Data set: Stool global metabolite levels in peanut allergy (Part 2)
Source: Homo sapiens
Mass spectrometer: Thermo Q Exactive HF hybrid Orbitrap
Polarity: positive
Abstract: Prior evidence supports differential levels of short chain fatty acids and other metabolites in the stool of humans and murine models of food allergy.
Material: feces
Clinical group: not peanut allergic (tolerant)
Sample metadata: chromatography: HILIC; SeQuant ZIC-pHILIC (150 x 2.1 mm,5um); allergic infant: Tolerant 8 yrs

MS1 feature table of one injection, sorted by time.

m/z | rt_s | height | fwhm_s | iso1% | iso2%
125.0715 | 9 | 1.6e5 | 13 | - | -
224.1866 | 9 | 1.3e5 | 6 | - | -
171.1494 | 13 | 6.1e5 | 54 | 5 | -
151.0969 | 13 | 3.7e5 | 12 | 4 | -
168.1234 | 13 | 2.8e5 | 10 | - | -
86.0608 | 14 | 1.3e5 | 27 | - | -
128.0711 | 16 | 2.2e5 | 35 | - | -
123.0558 | 16 | 1.7e5 | 18 | - | -
139.0183 | 37 | 1.3e5 | 31 | - | -
338.3421 | 46 | 1.3e5 | 7 | - | -
139.0182 | 58 | 1.6e5 | 22 | - | -
234.0773 | 58 | 1.3e5 | 21 | - | -
234.0775 | 75 | 1.5e5 | 21 | - | -
74.0608 | 78 | 1.5e5 | 93 | - | -
236.1840 | 82 | 1.6e5 | 30 | - | -
112.0874 | 82 | 1.2e5 | 148 | - | -
213.0987 | 82 | 1.1e5 | 36 | - | -
81.0535 | 102 | 2.1e5 | 143 | - | -
338.3419 | 104 | 1.5e5 | 72 | - | -
338.3405 | 109 | 1.6e5 | 97 | - | -
236.1839 | 126 | 1.8e5 | 89 | - | -
139.0182 | 144 | 2.2e5 | 88 | - | -
168.9462 | 145 | 6.5e5 | 133 | - | -
234.0774 | 150 | 6.5e5 | 8 | 2 | 2
152.1284 | 150 | 4.0e5 | 129 | - | -
163.1331 | 150 | 3.3e5 | 146 | 4 | -
576.5009 | 158 | 2.0e5 | 12 | 26 | 22
588.4999 | 159 | 3.3e5 | 13 | 39 | -
592.5302 | 161 | 2.6e5 | 12 | 38 | -
355.2634 | 162 | 1.8e5 | 15 | 32 | -
672.5546 | 162 | 1.6e5 | 21 | 43 | -
716.5241 | 162 | 1.4e5 | 17 | 38 | -
357.2773 | 162 | 1.4e5 | 15 | 28 | -
293.2484 | 162 | 1.2e5 | 19 | - | -
357.2802 | 164 | 1.6e5 | 19 | 24 | -
474.4174 | 165 | 4.1e5 | 20 | 24 | -
604.5309 | 165 | 2.7e5 | 16 | 39 | -
610.5396 | 165 | 2.1e5 | 16 | 43 | -
257.2119 | 165 | 1.7e5 | 18 | - | -
678.5097 | 165 | 1.5e5 | 14 | 51 | -
391.2824 | 165 | 1.2e5 | 7 | - | -
354.2865 | 165 | 1.2e5 | 63 | - | -
610.4290 | 165 | 1.2e5 | 18 | - | -
674.5719 | 165 | 1.2e5 | 23 | 58 | -
418.3554 | 165 | 1.2e5 | 13 | - | -
362.3415 | 167 | 3.1e5 | 17 | 34 | -
111.0445 | 167 | 2.9e5 | 13 | - | -
367.3749 | 167 | 2.5e5 | 17 | - | -
502.4495 | 167 | 2.4e5 | 14 | 49 | -
495.3114 | 167 | 2.3e5 | 18 | - | -
285.2420 | 167 | 1.6e5 | 16 | - | -
676.4932 | 167 | 1.5e5 | 11 | 52 | -
301.2751 | 167 | 1.4e5 | 15 | - | -
418.3506 | 167 | 1.4e5 | 13 | - | -
282.2502 | 167 | 1.3e5 | 15 | - | -
446.3826 | 167 | 1.3e5 | 13 | - | -
355.2644 | 167 | 1.3e5 | 8 | - | -
497.3236 | 167 | 1.2e5 | 16 | - | -
538.5180 | 169 | 7.0e5 | 17 | 32 | -
327.3081 | 169 | 6.5e5 | 15 | - | -
313.2739 | 169 | 5.1e5 | 22 | 21 | -
352.3210 | 169 | 5.0e5 | 15 | 28 | -
253.2530 | 169 | 5.0e5 | 17 | 24 | -
474.4144 | 169 | 4.5e5 | 16 | 22 | -
364.3584 | 169 | 4.3e5 | 15 | 28 | -
362.3429 | 169 | 4.1e5 | 10 | 31 | -
469.2906 | 169 | 2.9e5 | 15 | 24 | -
71.0855 | 169 | 2.8e5 | 15 | - | -
612.5545 | 169 | 2.8e5 | 17 | 49 | -
495.3065 | 169 | 2.6e5 | 22 | - | -
263.2363 | 169 | 2.6e5 | 17 | 24 | -
502.4445 | 169 | 2.5e5 | 14 | 46 | -
355.3389 | 169 | 2.4e5 | 15 | - | -
257.2107 | 169 | 2.2e5 | 22 | - | -
530.4765 | 169 | 2.2e5 | 13 | - | -
600.5233 | 169 | 2.2e5 | 14 | 40 | 62
570.5465 | 169 | 2.0e5 | 13 | 15 | -
600.5186 | 169 | 1.9e5 | 15 | 44 | 73
425.3763 | 169 | 1.9e5 | 13 | - | -
758.6150 | 169 | 1.7e5 | 18 | - | -
388.4794 | 169 | 1.7e5 | 15 | - | -
688.6100 | 169 | 1.6e5 | 17 | 65 | -
371.4439 | 169 | 1.6e5 | 13 | - | -
449.2633 | 169 | 1.5e5 | 15 | - | -
606.5429 | 169 | 1.5e5 | 13 | - | -
638.5696 | 169 | 1.4e5 | 19 | 54 | -
628.5540 | 169 | 1.4e5 | 15 | - | -
556.5280 | 169 | 1.3e5 | 22 | 46 | -
429.3713 | 169 | 1.3e5 | 17 | 39 | -
570.3064 | 169 | 1.3e5 | 20 | 53 | -
165.0914 | 169 | 1.2e5 | 28 | - | -
245.2263 | 169 | 1.2e5 | 17 | - | -
336.3262 | 169 | 1.2e5 | 19 | - | -
538.5221 | 171 | 5.7e5 | 18 | 40 | 19
350.3042 | 171 | 3.9e5 | 17 | - | -
347.2477 | 171 | 3.1e5 | 13 | 30 | -
263.2380 | 171 | 2.2e5 | 17 | 28 | -
369.3472 | 171 | 1.9e5 | 17 | - | -
610.5437 | 171 | 1.9e5 | 12 | 47 | -
316.3854 | 171 | 1.9e5 | 9 | - | -
